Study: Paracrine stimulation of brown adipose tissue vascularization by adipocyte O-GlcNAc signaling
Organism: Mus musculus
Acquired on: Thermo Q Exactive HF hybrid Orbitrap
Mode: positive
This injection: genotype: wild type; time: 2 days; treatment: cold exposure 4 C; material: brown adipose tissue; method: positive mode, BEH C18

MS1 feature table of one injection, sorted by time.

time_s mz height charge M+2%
762 144.9625 5.2e5 - -
762 146.9549 3.4e5 - -
763 104.9483 2.4e6 - -
763 173.9618 1.9e6 - -
763 113.9769 5.2e5 - -
764 276.9461 4.2e5 - -
764 290.9255 3.8e5 - -
764 178.9851 4.7e6 - -
764 74.0601 2.1e6 - -
764 279.1591 1.1e6 - -
764 76.0758 9.4e5 - -
764 105.0386 5.3e5 - -
764 196.9756 4.0e5 - -
764 307.0838 3.9e5 - -
764 88.0216 3.7e5 - -
765 128.9641 1.0e6 - -
765 177.9930 4.5e5 - -
765 132.9556 3.5e5 - -
765 146.9742 3.3e5 - -
765 194.9801 8.9e5 - -
766 163.1119 5.6e5 - -
766 399.2961 4.7e5 2 -
766 400.7777 3.9e5 2 -
767 283.2825 7.7e5 - -
767 325.1434 6.3e5 - -
767 235.9728 4.1e5 - -
767 205.0160 4.0e5 - -
767 192.9797 2.7e6 - -
767 228.1960 1.3e6 1 -
767 213.1675 6.1e5 - -
767 145.9667 5.8e5 - -
767 128.0708 4.1e5 - -
768 151.9499 5.2e6 - -
768 158.9742 7.0e5 - -
769 97.0042 1.1e6 - -
770 87.0822 4.9e5 - -
770 161.0566 4.1e5 - -
770 254.8565 3.9e5 - -
770 96.9628 2.1e6 - -
770 128.9641 7.6e5 - -
770 151.0054 6.3e5 - -
771 421.7716 2.0e6 2 -
771 250.9924 1.9e6 - -
771 788.6166 1.8e6 1 15
771 286.8827 6.8e5 - -
771 198.9941 6.5e5 - -
771 288.8795 4.0e5 - -
771 427.7663 3.3e5 - -
771 145.9546 5.0e6 - -
771 109.0242 4.6e6 - -
771 141.0141 4.3e6 - -
771 153.0504 3.8e6 - -
771 95.0085 3.8e6 - -
771 113.0191 2.7e6 - -
771 413.7855 2.2e6 2 -
771 180.9805 2.0e6 - -
771 224.9932 1.7e6 - -
771 139.0348 7.9e5 - -
771 210.9776 6.2e5 - -
771 237.0131 5.2e5 - -
771 251.1235 5.1e5 - -
771 309.0842 3.9e5 - -
772 181.9793 2.4e6 - -
772 184.9791 1.8e6 - -
772 183.9762 1.5e6 - -
772 88.9533 1.4e6 - -
772 200.9739 9.6e5 - -
772 425.7688 8.7e5 2 -
772 202.9708 4.8e5 - -
772 421.2732 4.4e5 - -
772 170.9445 4.0e5 - -
772 137.0191 3.8e5 - -
772 146.9488 3.8e5 - -
772 164.9695 3.6e5 - -
772 180.9839 3.3e5 - -
772 158.9633 4.0e6 - -
772 96.9628 3.0e6 - -
772 176.9747 2.8e6 - -
772 143.9507 2.5e6 - -
772 105.9631 2.5e6 - -
772 160.9601 2.1e6 - -
772 98.9598 2.0e6 1 61
772 121.0442 2.0e6 - -
772 152.9510 1.7e6 - -
772 107.9600 1.6e6 1 54
772 162.9589 1.4e6 - -
772 186.9759 1.3e6 1 56
772 167.9636 1.2e6 - -
772 185.9750 1.1e6 - -
772 238.8843 8.3e5 - -
772 168.9476 6.9e5 - -
772 169.9605 6.7e5 - -
772 192.9927 6.3e5 - -
772 426.7668 6.0e5 2 -
772 506.3612 5.1e5 - -
772 222.9975 5.0e5 - -
772 296.8738 4.9e5 - -
772 240.8811 4.9e5 - -
772 405.5651 4.6e5 - -
772 171.9593 4.4e5 - -
772 161.9612 4.4e5 - -
772 270.9104 4.3e5 - -
772 339.1829 4.1e5 - -
772 194.9997 3.6e5 - -
772 294.8769 3.6e5 - -
772 120.9432 3.5e5 - -
772 140.0684 3.3e5 - -
773 118.0864 4.9e6 - -
773 153.0704 3.6e6 - -
773 280.6184 1.1e6 - -
773 522.2837 9.1e5 1 -
773 181.0289 3.8e5 - -
773 147.0234 3.3e5 - -
773 149.0028 5.1e6 - -
773 135.0234 1.9e6 - -
773 153.0340 1.1e6 - -
773 136.0620 4.0e5 - -
773 304.6184 3.6e5 - -
773 135.9567 3.6e5 - -
773 570.2831 3.4e5 - -
774 107.0285 2.8e6 - -
774 100.5101 5.7e5 - -
774 151.0548 3.9e5 - -
774 121.0078 3.1e6 - -
774 99.5124 1.3e6 - -
774 157.9781 3.8e5 - -
774 224.1283 3.4e5 - -
775 122.9750 5.8e5 - -
775 93.0128 1.6e6 - -
776 116.9636 4.8e5 - -
776 139.9531 4.4e5 - -
776 148.9535 3.7e5 - -
776 182.0238 4.6e6 1 -
776 113.9639 3.4e6 - -
776 103.9557 1.1e6 - -
776 74.9529 8.5e5 - -
776 213.9593 7.0e5 - -
776 121.9663 4.6e5 - -
776 150.9981 4.1e5 - -
777 117.9713 2.5e6 - -
777 102.9478 2.3e6 - -
777 136.9898 1.5e6 - -
777 158.9980 1.3e6 - -
777 135.9819 1.2e6 - -
777 148.0023 1.0e6 - -
777 128.9873 7.6e5 - -
777 122.9296 6.3e5 - -
777 131.9300 5.7e5 - -
777 116.9840 4.1e5 - -
778 119.9506 2.4e6 - -
778 177.0086 7.8e5 - -
778 166.0128 7.5e5 - -
778 102.9682 6.0e5 - -
778 153.9925 4.1e5 - -
778 117.9916 3.9e5 - -
778 252.9738 5.1e5 - -
779 90.9478 2.8e6 - -
779 105.9713 1.1e6 - -
779 72.9373 8.9e5 - -
779 122.9740 6.0e5 - -
779 294.9197 1.3e6 - -
779 89.9400 1.2e6 - -
779 281.9120 4.0e5 - -
779 215.9482 3.4e5 - -
780 161.9815 2.7e6 1 11
780 196.0032 1.8e6 1 -
780 348.0703 3.8e5 - -
780 129.9554 3.7e5 - -
781 173.0290 1.7e6 1 8
781 322.0040 5.1e5 - -
781 231.9697 3.3e5 - -
781 172.9772 4.9e6 - -
781 133.9662 1.7e6 - -
781 164.9802 1.6e6 - -
781 117.9349 7.6e5 - -
783 118.9428 2.3e6 1 -
783 179.9921 4.3e5 - -
784 159.0134 1.3e6 - -
784 91.9556 5.7e5 - -
784 163.9796 4.2e5 - -
784 105.9349 1.9e6 - -
784 147.9659 5.8e5 - -
787 143.9592 1.5e6 - -
791 143.9592 1.4e6 - -
791 113.9639 3.2e6 - -
791 128.9509 2.2e6 - -
791 191.9719 1.2e6 - -
794 143.9592 1.3e6 - -
795 159.9694 2.6e6 - -
796 131.9506 3.0e6 - -
801 128.9509 3.0e6 - -
806 128.9509 3.3e6 - -
807 143.9592 1.1e6 - -
808 177.9562 1.0e6 1 -
811 163.9405 5.6e5 - -
812 128.9509 3.7e6 - -
812 98.9843 1.1e6 - -
812 143.9591 1.1e6 - -
812 135.9456 5.2e5 - -
814 118.0864 2.4e6 - -
817 190.9878 1.3e6 - -
819 158.9616 1.9e6 - -
819 143.9592 1.1e6 - -
822 142.9666 1.4e6 - -
822 126.9717 1.2e6 1 -
822 113.9639 3.0e6 - -
822 114.9717 2.1e6 - -
822 130.9666 4.7e5 - -
823 128.9509 4.3e6 - -
823 170.9819 1.0e6 - -
827 113.9639 2.9e6 - -
827 190.9878 1.5e6 - -
827 182.9854 1.4e6 - -
827 184.9858 1.0e6 - -
830 128.9509 4.2e6 - -
831 143.9592 1.1e6 - -
834 118.0864 2.5e6 - -
836 158.9616 1.5e6 - -
836 130.9665 3.6e5 - -
838 143.9592 1.1e6 - -
839 182.9856 1.4e6 - -
840 113.9639 2.8e6 - -
842 113.9639 2.8e6 - -
842 84.9598 1.5e6 - -
845 182.9854 1.5e6 - -
845 142.9666 1.4e6 - -
845 126.9717 1.2e6 1 -
845 170.9819 1.0e6 - -
845 128.9509 4.2e6 - -
845 184.9858 1.1e6 - -
846 190.9878 1.6e6 - -
846 113.9639 2.9e6 - -
848 143.9592 1.1e6 - -
849 128.9509 4.1e6 - -
851 143.9592 1.2e6 - -
853 84.9598 1.7e6 - -
857 128.9509 3.8e6 - -
857 149.9612 2.9e6 - -
857 143.9592 1.1e6 - -
857 161.9698 6.8e5 1 -
859 113.9639 2.6e6 - -
860 128.9509 3.7e6 - -
860 118.0864 2.5e6 - -
860 84.9598 1.7e6 - -
865 158.9616 1.2e6 - -
868 114.9717 1.8e6 - -
868 143.9592 1.1e6 - -
873 84.9598 1.8e6 1 -
877 128.9510 3.5e6 - -
879 190.9878 1.4e6 - -
881 128.9509 3.8e6 - -
882 161.9698 6.9e5 - -
884 143.9592 1.1e6 - -
885 128.9509 3.8e6 - -
885 84.9598 1.8e6 - -
887 128.9509 3.7e6 - -
888 118.0865 2.4e6 - -
888 113.9639 2.2e6 - -
891 190.9878 1.4e6 - -
893 118.0864 2.6e6 - -
893 114.9717 1.8e6 - -
893 158.9616 1.4e6 - -
895 142.9666 1.2e6 - -
895 143.9592 1.0e6 - -
896 114.9716 1.7e6 - -
896 158.9616 1.3e6 - -
899 128.9509 3.9e6 - -
